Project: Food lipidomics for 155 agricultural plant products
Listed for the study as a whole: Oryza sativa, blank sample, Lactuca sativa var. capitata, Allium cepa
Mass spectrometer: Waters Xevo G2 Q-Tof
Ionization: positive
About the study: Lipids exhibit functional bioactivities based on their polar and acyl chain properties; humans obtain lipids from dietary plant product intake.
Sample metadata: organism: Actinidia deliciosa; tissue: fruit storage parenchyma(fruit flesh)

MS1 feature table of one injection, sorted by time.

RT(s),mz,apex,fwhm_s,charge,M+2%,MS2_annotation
214,861.548,3.1e3,3,1,-,
214,553.472,2.1e3,7,-,-,
215,877.562,4.3e3,3,1,-,
216,599.501,4.7e3,6,-,-,
217,778.537,1.7e5,6,1,15,PC 36:6; C44H76NO8P [M+H]+
217,930.614,6.8e3,3,-,-,
217,931.628,2.9e3,5,-,-,
217,836.585,2.7e3,6,1,15,
217,1514.031,1.7e3,4,-,-,
217,936.577,1.1e3,4,-,-,
218,736.490,4.8e4,4,1,10,PE 36:6; C41H70NO8P [M+H]+
218,728.522,2.7e3,6,-,-,
218,758.487,2.0e3,6,1,-,
218,729.514,1.1e3,8,-,-,
219,762.527,2.4e3,5,-,-,
219,745.503,1.8e3,5,1,-,
220,732.560,6.3e3,4,-,-,
220,784.550,2.5e3,6,-,-,
222,956.631,2.0e4,5,1,-,
222,853.562,3.5e3,5,-,-,
223,754.537,2.7e4,7,1,-,
223,575.501,5.1e3,6,1,-,
223,961.586,4.9e3,5,-,-,
223,836.537,3.3e3,5,-,-,
223,713.495,1.2e3,7,-,-,
223,568.428,1.0e3,7,-,-,
225,429.372,2.5e4,5,1,-,C29H49O2+
225,712.483,2.7e3,9,-,-,
225,391.281,1.8e3,22,-,-,
226,862.589,1.9e3,8,1,-,
226,335.258,1.3e3,8,-,-,
227,792.559,9.7e4,6,1,-,
227,714.550,1.9e4,6,-,-,
227,613.482,1.4e4,5,-,-,
227,833.587,5.7e3,6,-,-,
227,615.490,1.7e3,11,-,-,
227,780.432,1.3e3,15,-,-,
229,780.551,2.0e5,10,1,-,PC 36:5; C44H78NO8P [M+H]+
229,738.504,6.2e4,8,1,8,PE 36:5; C41H72NO8P [M+H]+
229,742.535,5.8e3,7,1,-,
230,601.516,1.9e3,8,-,-,
230,861.549,1.8e3,7,-,-,
231,932.628,1.2e4,6,1,-,
231,730.536,1.8e3,13,1,-,
233,768.553,1.4e4,6,1,-,
233,698.549,2.1e3,11,-,-,
233,811.581,1.4e3,8,-,-,
235,958.644,9.0e4,5,1,21,
235,806.566,7.5e3,8,1,-,
235,963.603,6.2e3,7,-,-,
235,577.518,4.5e3,11,1,-,
235,854.573,3.6e3,8,-,-,
235,837.553,3.0e3,7,-,-,
237,864.581,3.6e3,7,1,23,
238,756.551,2.3e5,8,1,-,PC 34:3; C42H78NO8P [M+H]+
238,814.606,2.6e3,11,-,-,
240,714.504,4.9e4,6,1,12,PE 34:3; C39H72NO8P [M+H]+
240,794.576,2.6e4,6,1,-,
240,615.498,4.4e3,8,-,-,
240,756.458,1.7e3,10,-,-,
242,934.644,8.4e3,10,1,-,
242,1496.065,3.3e3,8,1,-,
242,1538.114,2.4e3,6,1,-,
242,1455.022,1.3e3,6,-,-,
243,782.566,3.3e5,9,1,15,
243,740.520,6.6e4,6,1,14,PE 36:4; C41H74NO8P [M+H]+
243,1522.085,4.5e3,9,-,-,
243,840.617,3.8e3,10,1,-,
243,1564.131,3.1e3,6,1,-,
243,1481.040,2.7e3,8,-,-,
244,744.549,3.0e3,21,1,18,
244,1480.043,1.7e3,8,-,-,
246,732.552,2.3e4,9,1,14,
247,960.659,1.4e4,9,1,-,
247,690.509,2.2e3,11,1,-,
249,770.569,1.0e4,11,1,14,C43H81NO8P+
249,808.581,5.1e3,9,1,-,
251,728.518,1.9e3,7,-,-,
252,758.565,1.5e5,14,1,-,PC 34:2; C42H80NO8P [M+H]+
252,716.519,4.0e4,6,1,10,PE 34:2; C39H74NO8P [M+H]+
252,761.572,4.6e3,14,-,-,
252,575.498,1.1e3,8,-,-,
252,1474.073,1.0e3,6,-,-,
254,796.589,7.8e4,6,1,13,
254,617.511,1.0e4,8,-,-,
254,599.501,2.2e3,6,-,-,
254,986.677,1.8e3,8,-,-,
254,802.549,1.5e3,8,-,-,
256,1484.062,1.0e3,6,-,-,
257,784.581,2.0e5,13,1,-,
257,742.536,4.5e4,8,1,12,PE 36:3; C41H76NO8P [M+H]+
257,814.564,1.0e4,9,-,-,
257,746.564,7.3e3,13,1,-,
257,842.627,2.3e3,13,-,-,
259,630.507,1.2e5,8,1,-,DG 36:6; C39H64O5 [M+NH4]+
259,936.659,1.2e4,6,-,-,
259,335.258,3.6e3,8,-,-,
259,690.500,2.5e3,19,1,-,
259,816.568,1.6e3,23,-,-,
259,688.489,1.5e3,21,-,-,
